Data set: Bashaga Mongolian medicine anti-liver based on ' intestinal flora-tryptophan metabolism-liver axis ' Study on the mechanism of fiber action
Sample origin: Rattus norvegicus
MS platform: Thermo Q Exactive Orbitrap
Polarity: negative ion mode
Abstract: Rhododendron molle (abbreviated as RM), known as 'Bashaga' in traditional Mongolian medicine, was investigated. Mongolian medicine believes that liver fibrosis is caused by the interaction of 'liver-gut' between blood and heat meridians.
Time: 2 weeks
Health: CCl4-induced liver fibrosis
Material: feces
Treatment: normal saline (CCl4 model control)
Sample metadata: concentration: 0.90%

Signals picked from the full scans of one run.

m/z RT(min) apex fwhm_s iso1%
591.3186 4.82 1.8e5 11 -
387.2540 4.82 1.5e5 9 -
524.3049 4.82 1.5e5 9 41
421.3072 4.82 1.4e5 9 -
435.2751 4.82 1.4e5 11 -
541.3149 4.82 1.4e5 7 -
535.2370 4.82 1.3e5 9 -
285.1262 4.82 1.2e5 9 -
433.2592 4.82 1.2e5 9 -
209.9484 4.82 1.2e5 39 -
225.9261 4.82 1.1e5 44 -
216.0126 4.82 1.0e5 272 -
287.7465 4.82 9.3e4 26 -
457.2825 4.82 9.2e4 11 -
397.1684 4.82 7.8e4 37 -
619.2568 4.82 7.5e4 15 -
357.2646 4.82 7.3e4 9 -
479.3380 4.82 6.1e4 39 -
292.6221 4.82 4.9e4 20 -
469.2265 4.82 4.2e4 24 -
251.8457 4.82 4.2e4 24 -
376.2159 4.82 3.9e4 11 -
492.3412 4.82 3.8e4 13 -
529.3381 4.82 3.2e4 24 -
557.3684 4.82 3.0e4 11 -
187.0967 4.82 2.6e4 33 -
315.1272 4.82 2.5e4 11 -
359.2076 4.82 2.1e4 9 -
431.2649 4.82 2.0e4 13 -
471.2521 4.86 2.5e5 9 -
487.3067 4.86 2.4e5 11 28
475.3067 4.86 1.7e5 28 34
389.2698 4.86 1.2e5 11 26
362.7142 4.86 5.2e4 28 -
463.2911 4.86 4.8e4 9 -
116.0241 4.86 3.3e4 22 -
527.3043 4.86 3.3e4 18 -
537.3077 4.86 2.3e4 9 -
409.2230 4.86 2.3e4 17 -
306.8684 4.86 2.0e4 37 -
255.1600 4.90 3.9e5 11 13
207.1020 4.90 3.8e5 9 -
777.3121 4.90 3.1e5 7 48
515.3022 4.90 1.7e5 11 30
498.2895 4.90 1.7e5 9 30
251.0923 4.90 1.4e5 11 -
179.1069 4.90 1.2e5 7 -
501.2860 4.90 8.6e4 13 -
243.1599 4.90 7.1e4 9 -
383.2229 4.90 4.6e4 11 -
483.3328 4.90 4.0e4 26 -
399.1843 4.93 2.5e5 11 19
651.4112 4.93 2.2e5 11 49
565.2838 4.93 7.0e4 31 39
163.0027 4.93 3.9e4 24 -
620.2597 4.93 2.6e4 11 -
189.9308 4.93 2.4e4 13 -
481.2806 4.93 2.3e4 20 -
425.2544 4.93 2.2e4 26 -
423.2059 4.97 2.2e5 20 21
457.2961 4.97 1.1e5 11 -
405.1946 4.97 8.3e4 13 -
503.2323 4.97 8.2e4 9 -
293.6300 4.97 3.1e4 15 -
483.2961 4.97 2.6e4 24 -
537.2891 5.01 1.8e5 11 -
377.2332 5.01 8.0e4 46 -
401.2003 5.01 6.1e4 9 -
554.7181 5.01 4.5e4 20 -
197.7976 5.01 3.9e4 17 -
249.0767 5.01 3.9e4 9 -
241.7577 5.01 3.5e4 26 -
182.8958 5.01 2.3e4 15 -
239.7601 5.01 2.2e4 13 -
123.8934 5.01 1.9e4 48 -
311.1687 5.01 1.9e4 28 -
487.2711 5.01 1.9e4 15 -
535.3638 5.04 3.8e5 11 28
451.2701 5.04 2.9e5 13 26
463.3067 5.04 1.9e5 26 30
465.3223 5.04 1.5e5 15 -
349.2020 5.04 1.3e5 11 -
553.2448 5.04 1.2e5 11 -
545.2791 5.04 9.0e4 9 -
445.2959 5.04 8.3e4 22 -
383.2078 5.04 7.1e4 11 -
719.4131 5.04 4.5e4 17 -
409.2055 5.04 3.6e4 17 -
433.2234 5.04 3.5e4 9 -
375.2173 5.04 3.0e4 11 -
337.8766 5.04 2.9e4 28 -
171.0655 5.04 2.9e4 30 -
420.8409 5.04 2.5e4 13 -
473.2533 5.04 2.1e4 15 -
717.1256 5.04 2.0e4 15 -
263.8662 5.04 1.9e4 31 -
275.9060 5.04 1.8e4 13 -
539.3046 5.08 3.0e5 13 30
391.1551 5.08 1.8e5 6 -
495.3329 5.08 1.5e5 19 30
498.2821 5.08 1.1e5 11 -
485.2905 5.08 1.1e5 15 -
311.1864 5.08 8.5e4 9 -
259.1913 5.08 6.1e4 13 -
525.3367 5.08 5.9e4 11 -
433.2957 5.08 3.3e4 11 -
439.2700 5.08 2.9e4 35 -
211.9207 5.08 2.3e4 15 -
132.0555 5.08 2.2e4 55 -
322.8510 5.08 1.8e4 11 -
428.2476 5.08 1.8e4 13 -
596.3228 5.12 2.5e5 13 39
567.2991 5.12 7.6e4 19 -
136.9086 5.12 6.0e4 33 -
469.2955 5.12 2.7e4 9 -
138.9058 5.12 2.5e4 17 -
421.1900 5.15 3.0e5 11 -
419.2438 5.15 4.3e4 13 -
164.9263 5.15 2.3e4 28 -
157.8619 5.15 2.2e4 33 -
381.1718 5.19 4.0e5 9 -
126.9038 5.19 3.8e5 11 -
883.5021 5.19 3.2e5 13 -
135.9698 5.19 2.3e5 11 -
224.8030 5.19 1.8e5 33 -
191.9455 5.19 1.5e5 33 -
551.3044 5.19 1.5e5 19 42
491.2104 5.19 1.2e5 17 -
423.1850 5.19 1.1e5 9 -
226.8007 5.19 1.1e5 33 -
527.1871 5.19 9.6e4 13 -
311.1498 5.19 7.9e4 9 -
517.3164 5.19 7.8e4 11 -
485.3269 5.19 6.9e4 11 -
457.2809 5.19 6.9e4 22 -
556.1212 5.19 6.8e4 9 -
527.2649 5.19 6.6e4 9 -
316.7391 5.19 6.5e4 19 -
225.0552 5.19 6.2e4 11 -
461.3271 5.19 5.8e4 11 -
572.3432 5.19 5.6e4 13 -
555.3534 5.19 5.1e4 46 -
541.2836 5.19 4.9e4 15 -
335.1865 5.19 4.9e4 13 -
525.2889 5.19 4.8e4 11 -
122.0235 5.19 4.7e4 102 -
417.1954 5.19 4.7e4 17 -
462.2942 5.19 4.3e4 22 -
181.1588 5.19 4.3e4 17 -
556.3512 5.19 3.9e4 19 -
160.0242 5.19 3.9e4 24 -
328.0523 5.19 3.8e4 19 -
556.2071 5.19 3.7e4 13 -
622.1933 5.19 3.7e4 15 -
151.0390 5.19 3.3e4 28 -
407.2438 5.19 2.6e4 17 -
393.1952 5.22 2.7e5 9 -
552.1271 5.22 2.7e5 11 23
580.1973 5.22 2.5e5 11 27
410.2311 5.22 2.3e5 15 27
554.2039 5.22 2.1e5 11 -
477.3221 5.22 2.0e5 22 38
164.8351 5.22 2.0e5 33 -
519.3327 5.22 1.7e5 9 36
497.3484 5.22 1.6e5 11 27
265.1444 5.22 1.5e5 9 -
535.2202 5.22 1.4e5 13 -
605.2029 5.22 1.4e5 15 -
683.1452 5.22 1.2e5 11 42
578.2194 5.22 1.1e5 13 40
499.3064 5.22 1.0e5 11 -
459.1145 5.22 8.4e4 15 -
535.2725 5.22 8.2e4 9 -
177.8438 5.22 7.3e4 22 -
582.2132 5.22 7.0e4 11 -
179.8409 5.22 6.8e4 33 -
190.0138 5.22 6.8e4 222 -
136.8619 5.22 6.7e4 39 -
383.2426 5.22 6.3e4 11 -
622.2658 5.22 6.1e4 11 -
529.2835 5.22 5.5e4 13 -
505.2651 5.22 5.0e4 6 -
481.3171 5.22 4.9e4 6 -
197.8167 5.22 4.4e4 26 -
356.0471 5.22 4.4e4 35 -
655.4417 5.22 4.3e4 30 -
170.8323 5.22 4.0e4 13 -
439.1804 5.22 3.8e4 11 -
126.8797 5.22 3.7e4 22 -
637.1397 5.22 3.7e4 13 -
220.8340 5.22 3.5e4 17 -
523.3640 5.22 2.0e4 43 -
549.1037 5.26 1.9e5 6 -
459.1791 5.26 1.8e5 9 -
491.3014 5.26 1.6e5 11 -
553.3202 5.26 1.2e5 35 37
505.3536 5.26 8.0e4 13 -
177.0911 5.26 7.6e4 13 -
449.2906 5.26 7.0e4 15 -
469.3287 5.29 5.3e4 9 -
593.3345 5.33 3.9e5 15 37
631.3267 5.33 3.2e5 9 -
695.2745 5.33 2.3e5 9 -
526.3208 5.33 1.8e5 9 38
549.2523 5.33 1.2e5 9 -
166.8908 5.33 7.1e4 37 -
487.1740 5.33 5.3e4 13 -
201.1488 5.33 3.6e4 11 -
259.1815 5.33 3.5e4 11 -
593.1300 5.37 3.5e5 9 -
124.8900 5.37 3.5e5 115 -
680.3275 5.37 2.3e5 9 42
721.4290 5.37 1.9e5 17 40
633.2736 5.37 1.9e5 9 -
106.0397 5.37 1.8e5 95 -
497.2942 5.37 1.8e5 17 29
533.3479 5.37 1.2e5 9 -
493.3175 5.37 1.2e5 11 31
171.0191 5.37 1.1e5 306 -
403.2491 5.37 9.6e4 11 -
145.8611 5.37 9.5e4 59 -
591.3190 5.37 8.8e4 9 -
120.8975 5.37 8.1e4 11 -
139.8716 5.37 7.2e4 11 -
389.2000 5.37 7.0e4 15 -
112.9980 5.37 6.5e4 187 -
555.3309 5.37 6.5e4 11 -
387.1847 5.37 6.2e4 15 -
685.2457 5.37 5.0e4 9 -
158.8457 5.37 4.9e4 30 -
494.3574 5.37 4.8e4 13 -
585.4007 5.37 4.3e4 17 -
409.2595 5.37 4.1e4 9 -
241.1444 5.37 3.7e4 22 -
782.5632 5.37 3.5e4 17 -
145.0505 5.37 1.9e4 17 -
451.2157 5.40 4.1e4 13 -
495.3690 5.40 4.0e4 20 -
513.2882 5.44 3.2e4 28 -
441.2857 5.44 2.7e4 37 -
476.7762 5.44 2.4e4 22 -
379.2489 5.44 2.3e4 26 -
407.2802 5.48 3.2e5 13 -
221.1541 5.48 2.4e5 7 -
307.1914 5.48 1.9e5 7 -
345.2103 5.48 1.3e5 17 -
465.2974 5.48 1.0e5 9 -
457.2956 5.48 8.5e4 13 -
456.0141 5.48 8.4e4 9 -
309.2071 5.48 8.1e4 17 -
361.1633 5.48 7.7e4 9 -
511.3280 5.48 6.8e4 15 -
357.2285 5.48 6.0e4 15 -
377.2331 5.48 5.9e4 15 -
177.8439 5.48 5.6e4 22 -
475.3429 5.48 5.3e4 17 -
576.2032 5.48 5.0e4 22 -
525.2885 5.48 4.7e4 11 -
511.2730 5.48 4.6e4 17 -
892.4749 5.48 3.9e4 11 -
335.2228 5.48 3.3e4 15 -
397.2594 5.48 2.9e4 39 -
477.3580 5.48 2.8e4 17 -
391.1794 5.48 2.1e4 15 -
452.2653 5.51 4.3e5 9 -
425.2466 5.51 4.2e5 9 23
379.2160 5.51 4.1e5 11 31
485.3272 5.51 3.9e5 15 25
550.1113 5.51 3.7e5 9 20
489.3586 5.51 2.6e5 11 34
474.2471 5.51 1.9e5 9 -
327.2176 5.51 1.5e5 11 -
405.2645 5.51 1.5e5 11 11
454.0175 5.51 1.4e5 9 -
463.3428 5.51 1.4e5 17 34
578.1820 5.51 1.3e5 11 -
781.5544 5.51 1.2e5 11 -
552.1886 5.51 1.2e5 15 -
554.1044 5.51 1.2e5 6 -
365.2333 5.51 1.2e5 9 -
279.1601 5.51 1.0e5 9 -
681.1291 5.51 6.4e4 9 -
225.1492 5.51 6.2e4 15 -
569.1794 5.51 5.9e4 15 -
386.2911 5.51 5.9e4 13 -
203.7984 5.51 5.8e4 61 -
123.0075 5.51 4.2e4 63 -
363.2183 5.51 3.6e4 46 -
657.4569 5.51 3.5e4 13 -
401.2809 5.51 3.4e4 13 -
405.1950 5.55 2.4e5 11 18
449.3272 5.55 2.1e5 26 36
208.9358 5.55 9.1e4 28 -
513.3433 5.55 7.0e4 13 -
529.2839 5.55 6.7e4 11 -
158.9775 5.55 5.2e4 41 -
187.9280 5.55 5.1e4 28 -
197.7977 5.55 4.7e4 20 -
533.2037 5.55 4.5e4 17 -
349.2383 5.55 4.1e4 9 -
567.2976 5.55 4.0e4 11 -
234.1577 5.55 3.7e4 17 -
449.2674 5.55 3.4e4 22 -
117.0544 5.55 3.3e4 15 -
237.0612 5.55 3.1e4 15 -
231.8945 5.55 3.0e4 11 -
387.2542 5.58 2.2e5 9 -
465.3219 5.58 2.0e5 9 34
361.2054 5.58 1.1e5 13 -
438.1025 5.58 8.9e4 11 -
239.7602 5.58 2.8e4 28 -
492.3412 5.58 2.7e4 33 -
270.7783 5.58 2.3e4 39 -
281.1757 5.58 2.3e4 15 -
325.1657 5.62 5.5e4 15 -
207.1384 5.62 5.1e4 13 -
643.3232 5.62 5.0e4 13 -
381.2267 5.62 4.5e4 11 -
160.0394 5.62 2.4e4 30 -
494.3204 5.62 1.9e4 33 -
169.8866 5.62 1.9e4 15 -
437.2910 5.66 4.6e5 13 33
482.2872 5.66 2.0e5 11 31
495.2788 5.66 1.4e5 13 27
748.3876 5.66 1.2e5 9 -
188.8939 5.66 1.2e5 111 -
355.2127 5.66 6.4e4 11 -
540.3077 5.66 5.0e4 13 -
293.2125 5.66 4.9e4 9 -
460.2766 5.66 3.9e4 13 -
243.7549 5.66 2.2e4 20 -
211.1334 5.69 7.7e4 26 -
551.2677 5.69 4.8e4 9 -
232.9312 5.69 2.7e4 28 -
138.9057 5.69 2.5e4 28 -
489.2856 5.69 2.3e4 24 -
224.9206 5.69 2.1e4 17 -
423.1881 5.73 1.9e5 11 20
487.1740 5.73 1.7e5 13 -
495.3333 5.73 1.2e5 15 32
470.0123 5.73 1.1e5 9 -
472.0089 5.73 1.0e5 11 -
505.3542 5.73 8.7e4 11 -
372.1665 5.73 6.3e4 7 -
332.1740 5.73 2.7e4 17 -
491.2103 5.77 2.3e5 11 22
598.1915 5.77 2.0e5 7 -
459.2732 5.77 1.7e5 13 -
558.3047 5.77 1.2e5 7 -
552.1266 5.77 5.6e4 13 -
534.1923 5.77 5.5e4 17 -
626.2173 5.77 5.3e4 7 -
637.1399 5.77 4.7e4 7 -
427.2616 5.77 4.3e4 9 -
784.5797 5.77 3.4e4 11 -
569.3136 5.77 3.0e4 9 -
287.2227 5.80 1.5e5 9 -
693.4220 5.80 1.2e5 9 -
427.2098 5.80 1.1e5 9 -
407.2108 5.80 7.3e4 13 -
417.2284 5.84 1.7e5 13 31
524.1717 5.84 1.3e5 9 -
492.2342 5.84 1.1e5 9 -
509.2242 5.84 1.1e5 9 -
480.2239 5.84 6.0e4 9 -
116.0241 5.84 3.1e4 26 -
538.3469 5.84 2.1e4 20 -
479.3378 5.88 6.1e4 26 37
501.3222 5.88 5.9e4 13 -
341.2334 5.88 5.4e4 11 -
387.1848 5.88 4.8e4 11 -
425.2907 5.88 3.2e4 11 -
337.8766 5.88 2.7e4 70 -
553.2840 5.88 2.0e4 15 -
485.3271 5.91 2.5e5 9 32
461.3276 5.91 1.4e5 20 36
535.1999 5.91 1.3e5 11 -
521.3484 5.91 7.7e4 13 -
578.1813 5.91 6.7e4 9 -
527.2672 5.91 3.3e4 24 -
503.3014 5.91 3.2e4 13 -
268.7788 5.91 3.0e4 33 -
357.2283 5.91 3.0e4 13 -
465.2316 5.91 2.6e4 11 -
149.0234 5.91 2.2e4 46 -
162.8926 5.91 1.9e4 13 -
507.3326 5.95 1.4e5 11 33
436.2471 5.95 8.9e4 9 -
643.3228 5.95 7.4e4 9 -
499.3083 5.95 7.1e4 13 34
343.2852 5.95 5.8e4 6 -
368.2806 5.95 4.8e4 13 -
185.8648 5.95 4.6e4 48 -
626.3333 5.95 4.6e4 9 -
333.2071 5.95 4.4e4 15 -
241.7575 5.95 4.4e4 48 -
311.1687 5.95 3.7e4 52 -
637.4319 5.95 2.0e4 15 -
340.2029 5.95 1.8e4 20 -
407.3277 5.98 3.8e5 6 -
